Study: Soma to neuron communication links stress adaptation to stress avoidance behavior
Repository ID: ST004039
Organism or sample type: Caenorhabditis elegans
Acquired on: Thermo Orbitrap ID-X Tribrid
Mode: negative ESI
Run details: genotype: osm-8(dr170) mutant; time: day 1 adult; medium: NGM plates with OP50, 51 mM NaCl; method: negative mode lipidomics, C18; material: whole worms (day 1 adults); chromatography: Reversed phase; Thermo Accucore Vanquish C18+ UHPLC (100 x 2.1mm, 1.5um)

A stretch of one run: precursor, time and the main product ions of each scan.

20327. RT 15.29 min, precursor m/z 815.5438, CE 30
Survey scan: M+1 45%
Vs [above 50% of base peak]: 281.248. S [20-50%]: 282.254	307.265	308.269	405.280. M [5-20%]: 128.916	133.967	406.283	421.785	430.830.

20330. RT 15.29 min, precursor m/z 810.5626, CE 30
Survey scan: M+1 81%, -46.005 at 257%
Vs [above 50% of base peak]: 281.248. S [20-50%]: 728.564. M [5-20%]: 244.794	279.233	282.252	548.335	685.801.

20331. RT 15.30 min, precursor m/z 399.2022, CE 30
Vs [above 50% of base peak]: 59.014	87.009. S [20-50%]: 89.165	100.574	172.197	196.674	265.590.

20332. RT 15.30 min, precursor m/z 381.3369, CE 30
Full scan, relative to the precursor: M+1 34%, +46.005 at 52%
Vs [above 50% of base peak]: 381.335. M [5-20%]: 61.995	62.953	299.872	326.062.

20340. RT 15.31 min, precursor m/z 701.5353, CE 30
Vs [above 50% of base peak]: 281.249. S [20-50%]: 241.217. M [5-20%]: 267.233	282.252	438.299. W [below 5%]: 253.217	268.236	420.288.

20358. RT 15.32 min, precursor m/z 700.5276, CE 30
Vs [above 50% of base peak]: 267.233. M [5-20%]: 253.217	268.238	450.298	700.530. W [below 5%]: 140.012	432.291.

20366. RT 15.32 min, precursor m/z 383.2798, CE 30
Vs [above 50% of base peak]: 383.279. S [20-50%]: 679.191	3988.960.

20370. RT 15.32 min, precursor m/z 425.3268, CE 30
Vs [above 50% of base peak]: 59.014	405.494	406.231	425.328. S [20-50%]: 79.088.

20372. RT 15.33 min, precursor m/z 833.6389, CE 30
Vs [above 50% of base peak]: 773.618. S [20-50%]: 168.043. M [5-20%]: 203.776	279.163	359.086	549.911	774.626.

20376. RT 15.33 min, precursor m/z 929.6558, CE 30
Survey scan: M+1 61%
Vs [above 50% of base peak]: 141.017. S [20-50%]: 773.618. M [5-20%]: 168.044	774.623. W [below 5%]: 177.177	276.759	358.209	702.544.

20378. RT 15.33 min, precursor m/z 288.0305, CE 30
Vs [above 50% of base peak]: 59.014. M [5-20%]: 203.973	227.973. W [below 5%]: 185.962	228.981	229.988.

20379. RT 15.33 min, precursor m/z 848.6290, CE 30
Vs [above 50% of base peak]: 774.621. S [20-50%]: 168.043. M [5-20%]: 773.617	775.624. W [below 5%]: 122.985	169.047.

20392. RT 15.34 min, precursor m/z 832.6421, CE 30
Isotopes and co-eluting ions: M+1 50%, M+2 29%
Vs [above 50% of base peak]: 773.616. S [20-50%]: 168.044. M [5-20%]: 156.841	195.899	281.251	774.620.

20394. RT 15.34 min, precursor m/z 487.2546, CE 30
Vs [above 50% of base peak]: 59.014. S [20-50%]: 156.201	281.722	472.209.

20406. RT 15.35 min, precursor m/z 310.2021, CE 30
Vs [above 50% of base peak]: 98.025. S [20-50%]: 106.885	128.102	156.811.

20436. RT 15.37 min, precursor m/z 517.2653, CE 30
Vs [above 50% of base peak]: 59.014. S [20-50%]: 68.982	97.066	99.046	113.061	146.167	477.810	499.292.

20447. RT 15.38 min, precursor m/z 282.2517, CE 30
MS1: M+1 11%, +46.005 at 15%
Vs [above 50% of base peak]: 282.251. M [5-20%]: 72.079	79.055	146.083.

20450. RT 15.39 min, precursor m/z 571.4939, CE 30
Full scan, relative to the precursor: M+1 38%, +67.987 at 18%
Vs [above 50% of base peak]: 61.988	62.434. S [20-50%]: 66.363.

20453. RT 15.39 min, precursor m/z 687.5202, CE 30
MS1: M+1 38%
Vs [above 50% of base peak]: 87.009	101.623	101.754	241.219	576.874.

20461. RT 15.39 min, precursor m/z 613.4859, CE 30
Vs [above 50% of base peak]: 80.084	396.284.

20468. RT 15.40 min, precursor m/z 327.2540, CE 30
Vs [above 50% of base peak]: 59.014	327.257. S [20-50%]: 113.060.

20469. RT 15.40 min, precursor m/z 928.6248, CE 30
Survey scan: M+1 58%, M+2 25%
Vs [above 50% of base peak]: 141.017. M [5-20%]: 101.284	281.248	773.611. W [below 5%]: 208.404.

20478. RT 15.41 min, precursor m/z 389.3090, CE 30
Vs [above 50% of base peak]: 59.014. W [below 5%]: 53.333	71.448	87.009	98.635	120.581	273.774.

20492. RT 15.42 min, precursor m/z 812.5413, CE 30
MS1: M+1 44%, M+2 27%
Vs [above 50% of base peak]: 267.232. S [20-50%]: 279.235	280.237	283.267	730.537. M [5-20%]: 281.248	390.935	439.445	573.009.

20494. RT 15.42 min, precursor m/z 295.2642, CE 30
Vs [above 50% of base peak]: 295.266. S [20-50%]: 213.151. M [5-20%]: 64.009	93.922	147.951	179.149.

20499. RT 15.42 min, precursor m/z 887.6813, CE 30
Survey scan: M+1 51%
Vs [above 50% of base peak]: 102.349	330.455	387.623.

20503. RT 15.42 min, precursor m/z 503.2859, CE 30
Vs [above 50% of base peak]: 59.014. S [20-50%]: 87.009	99.045	477.458.

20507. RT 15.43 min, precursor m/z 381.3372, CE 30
Vs [above 50% of base peak]: 381.333. S [20-50%]: 57.066	177.969	228.175. M [5-20%]: 80.998	216.895.

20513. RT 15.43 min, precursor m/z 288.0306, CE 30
Vs [above 50% of base peak]: 59.014. M [5-20%]: 203.973	227.972	228.981. W [below 5%]: 185.963.

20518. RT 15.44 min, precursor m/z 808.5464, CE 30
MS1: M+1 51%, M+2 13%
Vs [above 50% of base peak]: 279.233. M [5-20%]: 280.236	464.315	726.545. W [below 5%]: 446.303	727.552.

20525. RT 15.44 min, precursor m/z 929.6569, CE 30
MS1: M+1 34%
Vs [above 50% of base peak]: 141.017. S [20-50%]: 173.636	200.324	226.171.

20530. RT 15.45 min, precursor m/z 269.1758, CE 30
Vs [above 50% of base peak]: 269.176. S [20-50%]: 72.993.

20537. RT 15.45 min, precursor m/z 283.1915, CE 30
Vs [above 50% of base peak]: 283.193. S [20-50%]: 83.050.

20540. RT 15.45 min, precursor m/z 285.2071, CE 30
Vs [above 50% of base peak]: 59.014	285.205. S [20-50%]: 57.035	87.009	165.025.

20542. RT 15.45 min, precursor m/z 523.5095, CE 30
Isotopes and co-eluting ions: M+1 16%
Vs [above 50% of base peak]: 523.511. S [20-50%]: 61.988. M [5-20%]: 508.030.

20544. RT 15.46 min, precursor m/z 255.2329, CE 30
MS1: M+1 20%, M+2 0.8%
Vs [above 50% of base peak]: 255.232. W [below 5%]: 87.008.

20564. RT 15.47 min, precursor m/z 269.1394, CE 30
Vs [above 50% of base peak]: 225.150	269.140.

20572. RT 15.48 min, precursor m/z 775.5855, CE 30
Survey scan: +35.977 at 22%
Vs [above 50% of base peak]: 281.248	775.588. S [20-50%]: 295.267. M [5-20%]: 144.185	152.996	158.865	168.044	201.079	269.251	282.252	504.778.

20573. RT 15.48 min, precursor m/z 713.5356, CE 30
Vs [above 50% of base peak]: 241.218	281.251. S [20-50%]: 186.443	359.468	558.038.

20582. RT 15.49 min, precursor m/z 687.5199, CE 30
Vs [above 50% of base peak]: 241.217. M [5-20%]: 464.315. W [below 5%]: 242.221	446.302.

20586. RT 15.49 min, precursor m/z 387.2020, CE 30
Vs [above 50% of base peak]: 59.014	387.205. S [20-50%]: 57.035	87.009	165.854	221.823	349.994	356.991.

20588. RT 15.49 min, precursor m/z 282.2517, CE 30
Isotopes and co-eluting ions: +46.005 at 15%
Vs [above 50% of base peak]: 282.252. M [5-20%]: 156.910	244.840.

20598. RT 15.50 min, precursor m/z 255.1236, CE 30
Vs [above 50% of base peak]: 123.083.

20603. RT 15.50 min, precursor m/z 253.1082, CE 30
Vs [above 50% of base peak]: 209.155. S [20-50%]: 127.075. M [5-20%]: 140.931	144.986.

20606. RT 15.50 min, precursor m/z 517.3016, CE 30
Vs [above 50% of base peak]: 59.014	302.264	432.747. S [20-50%]: 193.648.

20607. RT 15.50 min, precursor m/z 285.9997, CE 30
Vs [above 50% of base peak]: 59.014. S [20-50%]: 156.905	168.013.

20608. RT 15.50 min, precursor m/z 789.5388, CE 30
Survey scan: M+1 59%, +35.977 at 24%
Vs [above 50% of base peak]: 279.232. S [20-50%]: 726.549. M [5-20%]: 141.449	208.739	229.938.

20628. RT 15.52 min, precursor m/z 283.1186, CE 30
Vs [above 50% of base peak]: 283.264. W [below 5%]: 282.253	283.118	283.196.

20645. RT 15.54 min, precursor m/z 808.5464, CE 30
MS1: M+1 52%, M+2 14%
Vs [above 50% of base peak]: 279.233. S [20-50%]: 726.544. M [5-20%]: 280.235	464.313. W [below 5%]: 446.304	727.550.

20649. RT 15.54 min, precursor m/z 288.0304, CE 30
Vs [above 50% of base peak]: 59.014. M [5-20%]: 185.964	203.973	227.973. W [below 5%]: 228.980.

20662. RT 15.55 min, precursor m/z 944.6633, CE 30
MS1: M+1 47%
Vs [above 50% of base peak]: 141.017	410.365	802.639	824.620. S [20-50%]: 101.023	924.640. M [5-20%]: 217.942.

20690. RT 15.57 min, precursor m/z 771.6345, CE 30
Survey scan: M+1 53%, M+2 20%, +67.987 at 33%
Vs [above 50% of base peak]: 241.217	242.222. S [20-50%]: 226.045	269.249	281.249	295.265	689.533. M [5-20%]: 379.003	540.948	613.164	651.679.

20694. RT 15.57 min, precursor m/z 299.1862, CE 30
Vs [above 50% of base peak]: 59.014	217.004	299.189. S [20-50%]: 64.948	87.009	113.061	171.195	239.161.

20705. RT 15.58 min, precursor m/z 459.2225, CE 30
Vs [above 50% of base peak]: 59.014. S [20-50%]: 97.065	100.934.

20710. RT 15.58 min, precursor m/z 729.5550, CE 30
Vs [above 50% of base peak]: 267.234. S [20-50%]: 268.238	281.249	283.265. M [5-20%]: 140.013	282.249	487.082.

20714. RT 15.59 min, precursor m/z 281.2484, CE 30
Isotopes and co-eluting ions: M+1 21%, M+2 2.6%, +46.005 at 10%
Vs [above 50% of base peak]: 281.249. W [below 5%]: 181.107.

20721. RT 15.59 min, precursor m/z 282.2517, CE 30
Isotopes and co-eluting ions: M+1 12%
Vs [above 50% of base peak]: 282.253. M [5-20%]: 59.014	103.793	251.943.

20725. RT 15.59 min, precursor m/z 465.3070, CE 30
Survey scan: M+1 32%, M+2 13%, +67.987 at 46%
Vs [above 50% of base peak]: 59.014. S [20-50%]: 61.988	405.289. M [5-20%]: 121.030	268.862.

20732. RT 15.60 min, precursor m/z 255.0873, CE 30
Vs [above 50% of base peak]: 255.233. M [5-20%]: 255.197. W [below 5%]: 254.221	255.123	255.160	255.260.

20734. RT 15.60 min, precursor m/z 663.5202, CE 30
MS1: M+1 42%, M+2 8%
Vs [above 50% of base peak]: 70.766	74.466	155.522	306.143.

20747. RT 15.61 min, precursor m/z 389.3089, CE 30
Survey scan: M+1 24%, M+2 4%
Vs [above 50% of base peak]: 59.014. M [5-20%]: 87.009. W [below 5%]: 90.012	241.819.

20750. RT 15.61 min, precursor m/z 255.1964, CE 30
Vs [above 50% of base peak]: 255.233. M [5-20%]: 255.198. W [below 5%]: 255.125	255.259.

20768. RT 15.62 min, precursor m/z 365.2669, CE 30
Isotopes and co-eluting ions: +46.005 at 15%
Vs [above 50% of base peak]: 283.264. S [20-50%]: 365.270. M [5-20%]: 52.646	59.014	73.641	77.535	122.708.

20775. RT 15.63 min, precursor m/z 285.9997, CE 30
Vs [above 50% of base peak]: 59.014. S [20-50%]: 62.987	106.909	138.942	215.000	225.981.

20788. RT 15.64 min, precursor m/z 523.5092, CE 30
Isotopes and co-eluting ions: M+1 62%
Vs [above 50% of base peak]: 523.508. M [5-20%]: 59.014	61.988.

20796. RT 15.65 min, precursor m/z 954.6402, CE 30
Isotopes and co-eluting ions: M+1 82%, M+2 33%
Vs [above 50% of base peak]: 141.017. M [5-20%]: 253.712	281.250	314.779.

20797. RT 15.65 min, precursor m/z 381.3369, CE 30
Vs [above 50% of base peak]: 381.337. S [20-50%]: 59.014	217.003	314.257	358.123.

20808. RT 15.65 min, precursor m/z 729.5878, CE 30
Vs [above 50% of base peak]: 267.233	268.237. S [20-50%]: 279.233	280.237	281.249	282.251. M [5-20%]: 100.934	210.000	217.808	226.216	293.248	294.254	479.339	642.418.

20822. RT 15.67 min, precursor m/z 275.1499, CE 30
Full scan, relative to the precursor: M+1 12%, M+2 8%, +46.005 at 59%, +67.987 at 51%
Vs [above 50% of base peak]: 59.014	143.071	275.152. S [20-50%]: 54.969	123.993	200.876.

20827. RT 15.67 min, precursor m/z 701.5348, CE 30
Vs [above 50% of base peak]: 267.233. M [5-20%]: 100.934	253.218	452.316. W [below 5%]: 103.988	553.316.

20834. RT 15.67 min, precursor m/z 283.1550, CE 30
Vs [above 50% of base peak]: 201.025.

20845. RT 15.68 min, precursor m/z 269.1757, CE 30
Vs [above 50% of base peak]: 269.176. S [20-50%]: 224.997.

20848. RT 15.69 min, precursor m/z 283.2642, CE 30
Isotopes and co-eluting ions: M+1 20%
Vs [above 50% of base peak]: 283.264. W [below 5%]: 201.025.

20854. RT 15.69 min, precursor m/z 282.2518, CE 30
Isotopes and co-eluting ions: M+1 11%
Vs [above 50% of base peak]: 282.252. M [5-20%]: 86.048	98.963	135.135	201.025	268.229	280.276.

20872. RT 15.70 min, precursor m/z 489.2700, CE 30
Vs [above 50% of base peak]: 59.014. S [20-50%]: 53.033	87.009	196.146	449.549.

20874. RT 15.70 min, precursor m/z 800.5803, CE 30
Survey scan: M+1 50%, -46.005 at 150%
Vs [above 50% of base peak]: 295.264. S [20-50%]: 800.582. M [5-20%]: 121.029	296.268. W [below 5%]: 90.071	218.241	295.308	330.121	504.313	522.314	768.562.

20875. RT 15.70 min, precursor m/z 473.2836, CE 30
Vs [above 50% of base peak]: 473.282. S [20-50%]: 59.014. M [5-20%]: 87.009	113.124.

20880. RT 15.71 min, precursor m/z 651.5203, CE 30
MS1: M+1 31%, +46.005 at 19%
Vs [above 50% of base peak]: 81.132	84.417	88.397	104.410	203.009	466.860	592.772.

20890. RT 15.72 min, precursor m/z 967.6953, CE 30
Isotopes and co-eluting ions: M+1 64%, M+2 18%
Vs [above 50% of base peak]: 967.696. W [below 5%]: 113.002	154.027	298.068	316.078	591.694	668.611.

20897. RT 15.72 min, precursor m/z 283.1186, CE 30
Vs [above 50% of base peak]: 57.035	283.116.

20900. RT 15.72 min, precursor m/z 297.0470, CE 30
Vs [above 50% of base peak]: 56.047	59.014	297.048. S [20-50%]: 83.065	142.894	144.016	170.126	292.056.

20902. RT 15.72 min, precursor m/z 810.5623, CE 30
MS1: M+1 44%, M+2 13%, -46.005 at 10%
Vs [above 50% of base peak]: 279.233. S [20-50%]: 728.560. M [5-20%]: 280.238	466.330. W [below 5%]: 448.322	729.559.

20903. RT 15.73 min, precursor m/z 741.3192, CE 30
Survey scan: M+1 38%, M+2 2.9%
Vs [above 50% of base peak]: 277.218	281.249. S [20-50%]: 278.222	282.251	480.346. M [5-20%]: 263.248	279.233.

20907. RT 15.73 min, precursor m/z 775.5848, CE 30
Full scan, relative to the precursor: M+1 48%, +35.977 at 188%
Vs [above 50% of base peak]: 295.264. S [20-50%]: 775.587. M [5-20%]: 121.030	152.997	296.268	497.325. W [below 5%]: 129.099	369.040	505.378.

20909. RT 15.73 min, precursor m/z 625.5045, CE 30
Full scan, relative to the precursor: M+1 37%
Vs [above 50% of base peak]: 80.081	189.063	203.999	210.258	279.007	499.966	552.011	568.255	601.888.

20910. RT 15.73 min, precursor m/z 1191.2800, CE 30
Vs [above 50% of base peak]: 136.868	216.508	990.279.

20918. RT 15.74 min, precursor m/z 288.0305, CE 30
Vs [above 50% of base peak]: 59.014. M [5-20%]: 203.973	227.973. W [below 5%]: 185.963	228.981.

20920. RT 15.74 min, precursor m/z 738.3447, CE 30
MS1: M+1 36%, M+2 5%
Vs [above 50% of base peak]: 86.983	89.407	119.173	269.109.

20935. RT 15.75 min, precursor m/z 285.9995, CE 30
Vs [above 50% of base peak]: 59.014. S [20-50%]: 201.980. M [5-20%]: 187.238	192.214.

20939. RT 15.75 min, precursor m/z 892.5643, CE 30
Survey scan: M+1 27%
Vs [above 50% of base peak]: 279.233. S [20-50%]: 728.561. M [5-20%]: 280.238	466.331	729.563. W [below 5%]: 287.758	709.077.

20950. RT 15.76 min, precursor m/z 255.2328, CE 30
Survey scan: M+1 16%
Vs [above 50% of base peak]: 255.232. W [below 5%]: 87.009.
